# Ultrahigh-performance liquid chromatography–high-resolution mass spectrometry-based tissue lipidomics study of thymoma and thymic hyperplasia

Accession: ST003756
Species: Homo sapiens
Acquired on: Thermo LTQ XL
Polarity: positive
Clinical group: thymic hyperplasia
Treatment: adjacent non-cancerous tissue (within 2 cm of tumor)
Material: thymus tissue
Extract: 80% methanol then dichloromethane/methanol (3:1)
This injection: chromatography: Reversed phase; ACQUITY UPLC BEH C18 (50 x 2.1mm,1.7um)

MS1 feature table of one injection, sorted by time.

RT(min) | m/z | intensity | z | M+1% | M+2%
10.73 | 612.553 | 1.5e4 | 1 | 33 | -
10.73 | 502.290 | 4.4e3 | - | - | -
10.73 | 597.571 | 3.6e3 | - | - | -
10.73 | 715.603 | 2.9e3 | - | - | -
10.75 | 111.091 | 5.3e4 | - | - | -
10.75 | 686.567 | 3.9e3 | 1 | 47 | -
10.75 | 790.636 | 3.3e3 | 1 | 42 | -
10.77 | 584.522 | 4.8e3 | - | - | -
10.77 | 597.620 | 4.0e3 | - | - | -
10.77 | 524.538 | 2.8e3 | 1 | 53 | -
10.78 | 196.855 | 5.7e3 | - | - | -
10.80 | 132.101 | 6.8e4 | - | - | -
10.80 | 794.566 | 1.9e4 | 1 | 38 | 8
10.80 | 596.619 | 6.5e3 | 1 | 44 | -
10.80 | 714.600 | 6.0e3 | - | - | -
10.80 | 144.138 | 4.8e3 | - | - | -
10.80 | 774.624 | 3.1e3 | - | - | -
10.86 | 302.305 | 1.2e4 | - | - | -
10.88 | 196.858 | 5.2e3 | - | - | -
10.90 | 116.143 | 4.1e4 | - | - | -
10.90 | 801.616 | 4.0e3 | - | - | -
10.90 | 156.149 | 3.6e3 | - | - | -
10.91 | 842.668 | 7.8e3 | 1 | 38 | 14
10.91 | 752.555 | 3.5e3 | - | - | -
10.91 | 848.648 | 3.0e3 | - | - | -
10.93 | 304.299 | 4.7e3 | - | - | -
10.93 | 142.026 | 3.4e3 | - | - | -
10.95 | 125.070 | 4.5e3 | - | - | -
10.97 | 132.101 | 6.9e4 | - | - | -
10.97 | 800.612 | 5.9e3 | - | - | -
11.01 | 595.611 | 9.0e3 | - | - | -
11.01 | 798.633 | 3.5e3 | - | - | -
11.03 | 550.554 | 2.7e4 | 1 | 25 | 7
11.03 | 240.180 | 6.4e3 | - | - | -
11.03 | 196.855 | 5.7e3 | - | - | -
11.05 | 115.122 | 5.8e4 | - | - | -
11.05 | 125.107 | 2.4e4 | - | - | -
11.05 | 151.061 | 4.0e3 | - | - | -
11.07 | 156.149 | 4.3e3 | - | - | -
11.09 | 130.158 | 2.1e4 | 1 | 6 | -
11.09 | 173.201 | 3.4e3 | - | - | -
11.16 | 794.947 | 3.2e3 | - | - | -
11.18 | 196.856 | 4.8e3 | - | - | -
11.20 | 761.584 | 4.3e3 | - | - | -
11.20 | 775.644 | 4.1e3 | - | - | -
11.20 | 356.351 | 2.8e3 | - | - | -
11.22 | 772.619 | 2.5e4 | 1 | 42 | -
11.22 | 615.493 | 8.8e3 | 1 | 28 | -
11.24 | 109.075 | 5.5e3 | - | - | -
11.26 | 115.122 | 5.5e4 | - | - | -
11.26 | 774.641 | 7.1e3 | - | - | -
11.26 | 663.474 | 4.1e3 | - | - | -
11.26 | 631.467 | 3.8e3 | 1 | 40 | -
11.28 | 760.581 | 9.2e3 | - | - | -
11.30 | 196.857 | 5.3e3 | - | - | -
11.32 | 198.741 | 3.5e3 | - | - | -
11.34 | 132.101 | 6.4e4 | - | - | -
11.35 | 157.133 | 1.1e4 | - | - | -
11.35 | 692.615 | 2.8e3 | - | - | -
11.37 | 704.555 | 3.2e3 | 1 | 46 | -
11.41 | 115.122 | 5.7e4 | - | - | -
11.41 | 184.180 | 1.3e4 | - | - | -
11.41 | 641.508 | 8.2e3 | 1 | 56 | -
11.41 | 657.482 | 3.9e3 | 1 | 46 | -
11.41 | 689.490 | 3.4e3 | 1 | 38 | -
11.43 | 688.605 | 9.4e3 | - | - | -
11.45 | 122.096 | 5.8e3 | - | - | -
11.45 | 826.672 | 4.7e3 | 1 | 54 | -
11.47 | 660.574 | 3.3e3 | - | - | -
11.49 | 159.149 | 5.3e3 | - | - | -
11.49 | 689.608 | 4.5e3 | - | - | -
11.49 | 210.196 | 3.0e3 | - | - | -
11.53 | 115.122 | 5.4e4 | - | - | -
11.55 | 754.571 | 5.6e3 | 1 | 34 | -
11.55 | 780.586 | 3.5e3 | - | - | -
11.55 | 198.736 | 3.4e3 | - | - | -
11.56 | 145.169 | 6.9e4 | - | - | -
11.60 | 762.560 | 5.2e3 | 1 | 43 | -
11.60 | 111.055 | 3.9e3 | - | - | -
11.64 | 196.854 | 5.2e3 | - | - | -
11.64 | 548.536 | 3.5e3 | 1 | 56 | -
11.64 | 198.733 | 3.3e3 | - | - | -
11.66 | 611.606 | 2.2e4 | 1 | 31 | 7
11.70 | 133.104 | 3.4e3 | - | - | -
11.72 | 865.647 | 3.2e3 | - | - | -
11.77 | 796.583 | 5.7e4 | 1 | 42 | 10
11.77 | 864.643 | 6.6e3 | - | - | -
11.79 | 788.642 | 7.3e3 | - | - | -
11.79 | 159.149 | 4.3e3 | - | - | -
11.79 | 1074.301 | 3.5e3 | - | - | -
11.81 | 839.632 | 4.6e3 | - | - | -
11.81 | 904.582 | 4.3e3 | - | - | -
11.81 | 788.568 | 4.1e3 | - | - | -
11.83 | 132.101 | 6.5e4 | - | - | -
11.83 | 294.981 | 5.0e3 | - | - | -
11.83 | 686.208 | 2.9e3 | - | - | -
11.85 | 810.594 | 5.9e3 | 1 | 49 | -
11.86 | 115.122 | 5.3e4 | - | - | -
11.86 | 198.736 | 4.2e3 | - | - | -
11.86 | 1073.304 | 3.0e3 | - | - | -
11.88 | 103.111 | 2.5e4 | - | - | -
11.88 | 838.627 | 7.7e3 | - | - | -
11.88 | 196.853 | 6.6e3 | - | - | -
11.88 | 628.548 | 3.5e3 | - | - | -
11.90 | 788.558 | 4.4e3 | 1 | 34 | -
11.90 | 654.564 | 3.1e3 | - | - | -
11.92 | 592.563 | 4.5e3 | - | - | -
11.94 | 789.584 | 2.9e3 | - | - | -
11.96 | 772.628 | 4.7e3 | 1 | 56 | -
11.98 | 785.651 | 6.2e4 | 1 | 36 | -
11.98 | 798.632 | 3.0e3 | - | - | -
12.00 | 115.122 | 5.8e4 | - | - | -
12.00 | 196.856 | 5.4e3 | - | - | -
12.00 | 218.211 | 3.1e3 | - | - | -
12.01 | 113.070 | 5.5e3 | - | - | -
12.05 | 787.656 | 4.2e3 | 1 | 78 | -
12.07 | 578.585 | 1.1e4 | - | - | -
12.07 | 196.852 | 5.2e3 | - | - | -
12.07 | 734.602 | 3.8e3 | 1 | 46 | -
12.09 | 111.091 | 4.8e4 | - | - | -
12.09 | 116.143 | 4.1e4 | - | - | -
12.15 | 579.588 | 3.7e3 | - | - | -
12.19 | 690.600 | 6.8e3 | 1 | 45 | -
12.19 | 139.049 | 5.1e3 | - | - | -
12.19 | 599.578 | 3.8e3 | - | - | -
12.20 | 662.568 | 3.6e3 | - | - | -
12.20 | 595.583 | 3.4e3 | - | - | -
12.22 | 125.985 | 3.5e3 | - | - | -
12.24 | 212.149 | 7.1e3 | - | - | -
12.24 | 124.038 | 3.4e3 | - | - | -
12.26 | 111.091 | 5.2e4 | - | - | -
12.28 | 143.154 | 1.5e4 | - | - | -
12.28 | 594.579 | 9.5e3 | - | - | -
12.30 | 115.122 | 5.6e4 | - | - | -
12.30 | 187.126 | 6.0e3 | - | - | -
12.30 | 159.149 | 5.3e3 | - | - | -
12.32 | 132.137 | 3.5e3 | - | - | -
12.34 | 116.143 | 4.0e4 | - | - | -
12.34 | 117.138 | 3.0e4 | - | - | -
12.34 | 840.644 | 4.6e3 | 1 | 57 | -
12.34 | 273.493 | 3.5e3 | - | - | -
12.34 | 228.195 | 3.2e3 | - | - | -
12.36 | 123.091 | 5.7e3 | - | - | -
12.36 | 156.149 | 4.6e3 | - | - | -
12.36 | 610.610 | 3.7e3 | - | - | -
12.38 | 196.855 | 4.9e3 | - | - | -
12.40 | 102.129 | 6.0e3 | - | - | -
12.42 | 646.611 | 2.1e4 | 1 | 36 | 11
12.42 | 141.138 | 8.0e3 | - | - | -
12.44 | 115.122 | 5.9e4 | - | - | -
12.46 | 720.550 | 3.7e3 | - | - | -
12.46 | 681.582 | 3.0e3 | - | - | -
12.48 | 620.595 | 1.2e4 | 1 | 36 | -
12.52 | 274.274 | 3.4e4 | - | - | -
12.52 | 680.579 | 5.5e3 | - | - | -
12.54 | 132.101 | 6.9e4 | - | - | -
12.56 | 194.117 | 4.4e3 | - | - | -
12.58 | 610.622 | 8.8e3 | 1 | 34 | -
12.59 | 130.158 | 2.3e4 | - | - | -
12.59 | 116.126 | 2.9e3 | - | - | -
12.63 | 773.585 | 3.6e3 | - | - | -
12.63 | 776.613 | 3.4e3 | 1 | 65 | -
12.65 | 565.564 | 3.7e3 | 1 | 50 | -
12.67 | 112.050 | 2.8e3 | - | - | -
12.69 | 796.581 | 3.2e3 | 1 | 39 | -
12.71 | 103.122 | 1.1e4 | - | - | -
12.73 | 772.581 | 7.7e3 | - | - | -
12.75 | 598.574 | 9.5e3 | - | - | -
12.75 | 643.632 | 4.8e3 | - | - | -
12.79 | 196.854 | 4.7e3 | - | - | -
12.81 | 157.133 | 1.2e4 | - | - | -
12.83 | 196.154 | 6.6e3 | - | - | -
12.83 | 756.631 | 6.1e3 | 1 | 55 | -
12.83 | 690.600 | 4.0e3 | - | - | -
12.85 | 182.165 | 6.7e3 | - | - | -
12.89 | 139.122 | 2.6e4 | - | - | -
12.89 | 652.584 | 2.9e3 | - | - | -
12.91 | 195.122 | 1.3e4 | - | - | -
12.91 | 568.563 | 3.9e3 | - | - | -
12.93 | 132.101 | 6.9e4 | - | - | -
12.95 | 158.117 | 3.7e3 | - | - | -
12.95 | 706.595 | 3.2e3 | 1 | 62 | -
12.97 | 246.242 | 2.9e3 | - | - | -
12.99 | 150.112 | 6.7e3 | - | - | -
13.06 | 115.122 | 5.8e4 | - | - | -
13.06 | 680.579 | 4.3e3 | 1 | 57 | -
13.08 | 716.616 | 4.4e3 | - | - | -
13.10 | 141.113 | 1.4e4 | - | - | -
13.12 | 185.164 | 7.2e3 | - | - | -
13.12 | 161.070 | 3.0e3 | - | - | -
13.14 | 132.101 | 6.5e4 | - | - | -
13.14 | 100.111 | 2.1e4 | - | - | -
13.14 | 761.650 | 8.8e3 | 1 | 42 | -
13.14 | 116.081 | 3.1e3 | - | - | -
13.16 | 111.091 | 5.2e4 | - | - | -
13.20 | 813.680 | 3.7e3 | - | - | -
13.24 | 668.652 | 9.4e3 | 1 | 50 | -
13.28 | 759.247 | 1.1e4 | - | - | -
13.28 | 832.694 | 4.6e3 | - | - | -
13.29 | 758.180 | 5.5e3 | 1 | 71 | 65
